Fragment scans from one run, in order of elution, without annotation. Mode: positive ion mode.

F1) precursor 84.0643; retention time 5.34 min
56.0502 / 100
51.9977 / 4

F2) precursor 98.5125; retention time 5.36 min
56.9655 / 100

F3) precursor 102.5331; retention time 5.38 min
56.9655 / 100
79.0184 / 42
88.0235 / 20
70.0130 / 11

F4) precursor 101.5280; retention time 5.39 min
56.9655 / 100
79.0183 / 49
88.0235 / 17
70.0131 / 16

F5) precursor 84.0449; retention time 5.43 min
84.0449 / 100
56.0502 / 19
71.0504 / 2
62.0855 / 1

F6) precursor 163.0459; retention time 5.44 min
140.0297 / 100
163.0456 / 54
139.9820 / 18
141.0955 / 16
147.0914 / 11
116.9662 / 11
138.0341 / 7
84.9602 / 6
105.0336 / 6
140.0963 / 6

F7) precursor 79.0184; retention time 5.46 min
79.0217 / 100
63.9984 / 63
61.0112 / 20
70.9957 / 16
53.2878 / 4

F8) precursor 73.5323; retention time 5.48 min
56.0502 / 100
57.0342 / 52
64.8955 / 13
62.0677 / 11

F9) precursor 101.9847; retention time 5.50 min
56.9655 / 100
79.0184 / 43
88.0235 / 18
70.0131 / 11

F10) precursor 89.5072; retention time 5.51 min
72.0813 / 100
72.0451 / 24
61.0292 / 23
50.0118 / 5

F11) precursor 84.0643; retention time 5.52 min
56.0502 / 100

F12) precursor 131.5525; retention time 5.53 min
122.0194 / 100
99.0036 / 51
86.0969 / 34
97.0079 / 13
78.9976 / 6
80.9931 / 5
104.0085 / 5

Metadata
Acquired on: Q Exactive Plus
Method: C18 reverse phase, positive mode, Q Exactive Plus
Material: backyard soil
Extract: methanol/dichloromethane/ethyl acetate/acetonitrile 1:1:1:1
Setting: city: Blue Springs
State: MO
Project: Universtiy of Oklahoma USA soils 2019
